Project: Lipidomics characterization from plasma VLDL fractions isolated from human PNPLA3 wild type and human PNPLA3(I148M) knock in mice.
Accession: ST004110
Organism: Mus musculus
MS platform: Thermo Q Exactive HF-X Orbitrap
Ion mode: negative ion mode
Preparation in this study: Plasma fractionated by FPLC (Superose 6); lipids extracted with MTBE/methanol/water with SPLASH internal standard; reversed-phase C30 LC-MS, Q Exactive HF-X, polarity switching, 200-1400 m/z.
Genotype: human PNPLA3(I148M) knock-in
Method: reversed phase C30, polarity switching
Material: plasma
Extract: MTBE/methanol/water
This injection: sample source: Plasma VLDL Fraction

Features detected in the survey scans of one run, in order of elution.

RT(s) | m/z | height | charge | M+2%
1476 | 317.9658 | 8.8e4 | - | -
1477 | 535.9356 | 7.2e4 | - | -
1478 | 454.4358 | 1.2e5 | - | -
1478 | 458.8946 | 1.1e5 | - | -
1478 | 429.3573 | 7.4e4 | - | -
1479 | 200.9190 | 1.0e5 | - | -
1479 | 585.5356 | 1.0e5 | - | -
1479 | 250.1605 | 9.9e4 | - | -
1479 | 315.1035 | 8.9e4 | - | -
1479 | 331.1132 | 7.0e4 | - | -
1479 | 248.7307 | 1.8e5 | - | -
1479 | 375.1641 | 1.0e5 | - | -
1479 | 793.6298 | 9.7e4 | - | -
1479 | 606.8487 | 9.6e4 | - | -
1479 | 497.4402 | 7.7e4 | - | -
1479 | 444.9736 | 6.9e4 | - | -
1480 | 836.8160 | 1.1e5 | - | -
1480 | 736.5859 | 1.1e5 | - | -
1480 | 710.6497 | 7.9e4 | - | -
1481 | 467.9479 | 1.2e5 | - | -
1481 | 250.9808 | 1.2e5 | - | -
1481 | 492.8564 | 1.1e5 | - | -
1481 | 567.5369 | 9.6e4 | - | -
1481 | 681.6406 | 9.6e4 | - | -
1481 | 854.9626 | 8.2e4 | - | -
1481 | 714.6248 | 8.1e4 | - | -
1482 | 510.8820 | 1.2e5 | - | -
1482 | 593.5888 | 1.0e5 | - | -
1482 | 578.8696 | 7.9e4 | - | -
1482 | 620.8653 | 7.0e4 | - | -
1484 | 542.4863 | 1.6e5 | - | -
1484 | 719.5875 | 1.4e5 | - | -
1484 | 522.9112 | 8.9e4 | - | -
1484 | 486.9521 | 8.0e4 | - | -
1485 | 539.5054 | 1.3e5 | - | -
1485 | 621.6209 | 7.9e4 | - | -
1485 | 588.8354 | 1.1e5 | - | -
1486 | 457.1669 | 8.5e4 | - | -
1487 | 257.1258 | 1.4e5 | - | -
1487 | 598.5487 | 1.3e5 | - | -
1487 | 301.5258 | 8.1e4 | - | -
1488 | 249.1498 | 1.2e5 | - | -
1488 | 262.9896 | 1.0e5 | - | -
1488 | 249.2190 | 9.6e4 | - | -
1488 | 213.0991 | 9.3e4 | - | -
1488 | 219.1094 | 6.8e4 | - | -
1489 | 579.5732 | 1.2e5 | - | -
1489 | 378.9188 | 9.1e4 | - | -
1489 | 606.8498 | 7.4e4 | - | -
1489 | 669.6304 | 6.6e4 | - | -
1490 | 653.6090 | 1.5e5 | - | -
1490 | 385.9394 | 1.2e5 | - | -
1490 | 294.9536 | 1.0e5 | - | -
1491 | 257.9395 | 1.2e5 | - | -
1491 | 250.9644 | 1.0e5 | - | -
1492 | 472.9364 | 1.3e5 | - | -
1492 | 594.9638 | 1.3e5 | - | -
1492 | 428.1016 | 1.3e5 | - | -
1492 | 780.7531 | 1.3e5 | - | -
1492 | 466.9450 | 1.2e5 | - | -
1492 | 710.6506 | 1.2e5 | - | -
1492 | 864.8469 | 1.0e5 | - | -
1492 | 313.0467 | 1.0e5 | - | -
1492 | 225.8970 | 1.0e5 | - | -
1492 | 253.0890 | 8.3e4 | - | -
1492 | 565.5572 | 1.4e5 | - | -
1492 | 300.0816 | 1.4e5 | - | -
1492 | 250.1603 | 1.0e5 | - | -
1492 | 264.0953 | 8.5e4 | - | -
1493 | 736.5868 | 1.2e5 | - | -
1493 | 399.1504 | 9.8e4 | - | -
1493 | 504.8766 | 9.6e4 | - | -
1493 | 300.9759 | 7.7e4 | - | -
1494 | 586.8377 | 1.1e5 | - | -
1494 | 719.5880 | 1.0e5 | - | -
1494 | 556.8718 | 1.0e5 | - | -
1494 | 838.9492 | 1.0e5 | - | -
1495 | 247.0941 | 1.2e5 | - | -
1495 | 458.8949 | 9.7e4 | - | -
1495 | 472.9116 | 9.3e4 | - | -
1495 | 293.1030 | 8.6e4 | - | -
1495 | 470.9127 | 7.2e4 | - | -
1495 | 613.5667 | 6.6e4 | - | -
1496 | 273.1206 | 1.2e5 | - | -
1496 | 426.9853 | 1.1e5 | - | -
1496 | 892.8785 | 1.1e5 | - | -
1496 | 221.1544 | 9.0e4 | - | -
1497 | 224.9457 | 1.9e5 | - | -
1497 | 727.6005 | 9.8e4 | - | -
1497 | 570.5172 | 9.2e4 | - | -
1497 | 584.8410 | 7.6e4 | - | -
1497 | 371.2922 | 6.4e4 | - | -
1498 | 501.4413 | 7.9e4 | - | -
1499 | 606.8487 | 1.0e5 | - | -
1499 | 244.1068 | 8.9e4 | - | -
1499 | 208.0493 | 7.3e4 | - | -
1499 | 294.1795 | 1.4e5 | - | -
1499 | 486.4235 | 1.3e5 | - | -
1500 | 544.9675 | 1.4e5 | - | -
1500 | 426.9512 | 1.1e5 | - | -
1500 | 341.1085 | 8.1e4 | - | -
1500 | 313.1637 | 6.6e4 | - | -
1501 | 793.6303 | 1.2e5 | - | -
1501 | 262.1237 | 1.2e5 | - | -
1501 | 262.9895 | 8.9e4 | - | -
1501 | 439.8893 | 8.4e4 | - | -
1501 | 440.4193 | 7.9e4 | - | -
1501 | 407.1460 | 7.7e4 | - | -
1502 | 598.5481 | 1.1e5 | - | -
1502 | 361.1481 | 9.0e4 | - | -
1502 | 245.9890 | 8.4e4 | - | -
1502 | 763.6042 | 7.7e4 | - | -
1503 | 248.7303 | 1.5e5 | - | -
1503 | 231.0485 | 8.8e4 | - | -
1503 | 383.1187 | 6.4e4 | - | -
1504 | 224.9429 | 1.8e5 | - | -
1504 | 331.1129 | 1.3e5 | - | -
1504 | 230.0415 | 1.0e5 | - | -
1504 | 595.5687 | 8.2e4 | - | -
1504 | 506.8726 | 8.0e4 | - | -
1504 | 456.4145 | 8.0e4 | - | -
1505 | 399.9600 | 1.3e5 | - | -
1505 | 365.1351 | 7.8e4 | - | -
1505 | 635.6355 | 7.1e4 | - | -
1506 | 371.9015 | 1.5e5 | - | -
1506 | 919.9071 | 1.2e5 | - | -
1506 | 653.6091 | 1.3e5 | - | -
1507 | 557.5032 | 1.5e5 | - | -
1507 | 285.9675 | 8.0e4 | - | -
1507 | 385.1347 | 7.5e4 | - | -
1508 | 593.5891 | 1.2e5 | - | -
1509 | 570.8900 | 1.3e5 | - | -
1509 | 852.9643 | 1.2e5 | - | -
1509 | 394.9759 | 1.0e5 | - | -
1509 | 400.1091 | 6.3e4 | - | -
1510 | 597.5459 | 1.9e5 | - | -
1510 | 836.8167 | 1.1e5 | - | -
1510 | 315.0819 | 1.1e5 | - | -
1510 | 607.6044 | 9.1e4 | - | -
1510 | 840.9449 | 8.5e4 | - | -
1511 | 248.8288 | 1.4e5 | - | -
1511 | 570.5172 | 1.2e5 | - | -
1511 | 213.0991 | 8.9e4 | - | -
1512 | 586.8376 | 1.3e5 | - | -
1512 | 891.8744 | 1.2e5 | - | -
1512 | 456.8980 | 1.1e5 | - | -
1512 | 719.5878 | 1.1e5 | - | -
1512 | 544.9674 | 1.1e5 | - | -
1512 | 793.6301 | 1.0e5 | - | -
1512 | 249.2196 | 1.0e5 | - | -
1512 | 315.1035 | 9.8e4 | - | -
1512 | 578.8696 | 9.3e4 | - | -
1513 | 224.9477 | 1.4e5 | - | -
1513 | 384.0836 | 1.3e5 | - | -
1513 | 344.0910 | 1.1e5 | - | -
1513 | 300.9764 | 1.0e5 | - | -
1513 | 535.9355 | 8.5e4 | - | -
1513 | 276.1038 | 1.4e5 | - | -
1513 | 262.0750 | 1.3e5 | - | -
1513 | 743.5959 | 1.2e5 | - | -
1513 | 482.4667 | 1.2e5 | - | -
1513 | 525.4712 | 9.0e4 | - | -
1513 | 539.5050 | 8.3e4 | - | -
1513 | 239.1292 | 8.2e4 | - | -
1513 | 227.1151 | 7.9e4 | - | -
1513 | 492.8556 | 7.1e4 | - | -
1513 | 231.0483 | 6.8e4 | - | -
1514 | 864.8464 | 9.4e4 | - | -
1515 | 529.4718 | 1.2e5 | - | -
1515 | 508.8942 | 9.2e4 | - | -
1515 | 385.1341 | 9.1e4 | - | -
1515 | 247.7947 | 7.8e4 | - | -
1515 | 245.9890 | 7.8e4 | - | -
1515 | 608.8458 | 7.6e4 | - | -
1516 | 250.1605 | 7.0e4 | - | -
1517 | 243.0603 | 1.2e5 | - | -
1517 | 314.1090 | 1.1e5 | - | -
1517 | 229.1084 | 8.2e4 | - | -
1517 | 572.8878 | 8.1e4 | - | -
1517 | 606.8485 | 7.8e4 | - | -
1518 | 278.1110 | 1.8e5 | - | -
1518 | 413.0909 | 9.7e4 | - | -
1518 | 246.1211 | 9.3e4 | - | -
1518 | 341.1085 | 6.2e4 | - | -
1519 | 253.0889 | 1.6e5 | - | -
1519 | 229.1308 | 8.6e4 | - | -
1519 | 333.9384 | 6.6e4 | - | -
1520 | 381.1509 | 1.6e5 | - | -
1520 | 413.1411 | 1.0e5 | - | -
1520 | 345.1035 | 9.6e4 | - | -
1520 | 255.1099 | 9.1e4 | - | -
1520 | 275.1368 | 8.3e4 | - | -
1520 | 262.1171 | 8.3e4 | - | -
1520 | 355.1375 | 6.5e4 | - | -
1520 | 299.1478 | 2.1e5 | - | -
1520 | 344.1189 | 1.9e5 | - | -
1520 | 397.1460 | 1.7e5 | - | -
1520 | 724.8734 | 1.7e5 | - | -
1520 | 258.1211 | 1.6e5 | - | -
1520 | 238.9318 | 1.6e5 | - | -
